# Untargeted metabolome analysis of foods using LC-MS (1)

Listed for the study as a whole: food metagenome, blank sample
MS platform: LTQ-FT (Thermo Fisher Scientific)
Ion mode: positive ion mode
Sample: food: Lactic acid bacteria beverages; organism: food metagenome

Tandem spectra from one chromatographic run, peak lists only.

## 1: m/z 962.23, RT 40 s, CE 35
mz,intensity
785.670,100

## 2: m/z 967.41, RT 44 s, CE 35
mz,intensity
341.797,100

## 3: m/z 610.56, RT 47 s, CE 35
mz,intensity
162.019,100
420.956,54
436.165,67

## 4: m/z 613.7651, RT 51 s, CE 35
mz,intensity
192.091,97
235.164,70
427.951,100
468.279,100

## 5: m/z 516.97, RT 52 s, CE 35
mz,intensity
423.854,100

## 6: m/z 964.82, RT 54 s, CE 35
mz,intensity
306.562,77
316.422,100

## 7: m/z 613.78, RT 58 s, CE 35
mz,intensity
516.187,100

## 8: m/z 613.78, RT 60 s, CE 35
mz,intensity
607.267,100

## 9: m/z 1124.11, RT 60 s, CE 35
mz,intensity
679.082,100

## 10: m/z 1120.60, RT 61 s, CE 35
mz,intensity
308.890,20
418.049,31
734.729,100

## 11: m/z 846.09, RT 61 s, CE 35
mz,intensity
563.488,62
804.632,100

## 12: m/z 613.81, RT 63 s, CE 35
mz,intensity
463.527,100

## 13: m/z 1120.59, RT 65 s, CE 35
mz,intensity
305.487,47
696.662,100
809.234,39

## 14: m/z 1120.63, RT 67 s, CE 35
mz,intensity
565.315,100

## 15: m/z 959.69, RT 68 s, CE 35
mz,intensity
554.967,100

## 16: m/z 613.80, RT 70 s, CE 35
mz,intensity
304.060,100

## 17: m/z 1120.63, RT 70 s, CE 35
mz,intensity
299.773,84
531.231,54
726.651,100
791.668,63
805.010,21

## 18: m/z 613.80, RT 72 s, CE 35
mz,intensity
276.989,100

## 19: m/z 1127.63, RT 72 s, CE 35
mz,intensity
693.256,100

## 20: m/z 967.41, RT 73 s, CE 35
mz,intensity
601.694,100

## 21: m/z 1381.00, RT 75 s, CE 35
mz,intensity
507.450,72
954.944,47
1243.238,100
1259.112,56

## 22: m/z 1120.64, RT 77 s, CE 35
mz,intensity
433.009,100

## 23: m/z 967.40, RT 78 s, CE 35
mz,intensity
532.916,99
688.884,100

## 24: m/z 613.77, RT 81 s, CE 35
mz,intensity
356.491,100

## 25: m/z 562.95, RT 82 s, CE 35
mz,intensity
508.786,100

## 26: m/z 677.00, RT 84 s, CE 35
mz,intensity
405.451,100

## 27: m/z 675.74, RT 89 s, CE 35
mz,intensity
224.699,100
498.531,28
635.106,49

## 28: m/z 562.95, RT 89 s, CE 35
mz,intensity
419.280,100

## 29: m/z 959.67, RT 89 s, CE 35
mz,intensity
293.904,100
897.694,96

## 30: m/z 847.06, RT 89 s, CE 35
mz,intensity
618.288,100

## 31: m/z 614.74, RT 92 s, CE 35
mz,intensity
174.707,38
467.787,41
520.236,100
560.735,44

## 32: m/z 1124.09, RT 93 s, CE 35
mz,intensity
556.068,100

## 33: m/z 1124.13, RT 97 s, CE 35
mz,intensity
982.769,100

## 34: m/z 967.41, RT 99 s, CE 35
mz,intensity
412.268,100
577.005,24

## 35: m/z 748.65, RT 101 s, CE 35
mz,intensity
424.597,100

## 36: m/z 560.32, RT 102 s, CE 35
mz,intensity
183.663,100
422.899,58

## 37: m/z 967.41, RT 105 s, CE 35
mz,intensity
389.083,20
789.191,100
921.226,39

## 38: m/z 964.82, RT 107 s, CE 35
mz,intensity
356.771,73
527.712,100

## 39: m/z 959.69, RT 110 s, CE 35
mz,intensity
424.088,100

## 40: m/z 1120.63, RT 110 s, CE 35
mz,intensity
308.522,92
1088.330,100

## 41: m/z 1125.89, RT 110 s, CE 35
mz,intensity
760.941,100

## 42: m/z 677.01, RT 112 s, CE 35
mz,intensity
306.378,100
539.749,96

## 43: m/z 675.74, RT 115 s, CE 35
mz,intensity
443.751,100
617.159,50

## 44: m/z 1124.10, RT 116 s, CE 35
mz,intensity
316.470,100

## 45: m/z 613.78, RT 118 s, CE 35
mz,intensity
308.984,100

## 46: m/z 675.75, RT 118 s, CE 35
mz,intensity
265.132,83
510.495,100

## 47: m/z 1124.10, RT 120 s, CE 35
mz,intensity
616.971,100
699.816,80
841.419,39

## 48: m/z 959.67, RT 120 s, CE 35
mz,intensity
393.091,100

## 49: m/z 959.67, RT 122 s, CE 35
mz,intensity
260.911,27
311.129,100

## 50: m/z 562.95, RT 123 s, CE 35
mz,intensity
439.383,100
463.284,64
526.815,39

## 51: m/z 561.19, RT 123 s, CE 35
mz,intensity
182.457,100

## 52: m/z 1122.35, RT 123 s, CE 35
mz,intensity
911.437,100

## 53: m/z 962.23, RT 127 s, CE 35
mz,intensity
891.083,100

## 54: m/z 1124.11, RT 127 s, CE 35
mz,intensity
479.019,100

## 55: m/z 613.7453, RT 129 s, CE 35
mz,intensity
292.690,100
546.097,65

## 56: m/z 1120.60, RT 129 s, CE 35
mz,intensity
405.226,41
431.628,100

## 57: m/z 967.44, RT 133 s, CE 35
mz,intensity
907.324,100

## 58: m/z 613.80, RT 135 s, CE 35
mz,intensity
232.815,100

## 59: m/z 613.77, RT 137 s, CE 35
mz,intensity
459.326,27
506.756,100
597.996,17

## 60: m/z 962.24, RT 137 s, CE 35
mz,intensity
853.858,32
931.374,100

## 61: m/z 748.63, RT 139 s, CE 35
mz,intensity
301.832,100
621.346,71

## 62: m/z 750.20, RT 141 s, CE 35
mz,intensity
750.311,100

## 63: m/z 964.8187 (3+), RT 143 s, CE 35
mz,intensity
1851.340,20
1894.722,38
1928.164,21
1930.355,36
1943.972,18
1950.388,14
1954.631,24
1959.081,24
1959.684,79
1963.715,17
1966.424,13
1969.924,16
1971.227,20
1972.796,43
1974.489,21
1977.074,15
1980.365,52
1981.339,11
1986.255,20
1991.252,15
1994.499,100
1996.703,13
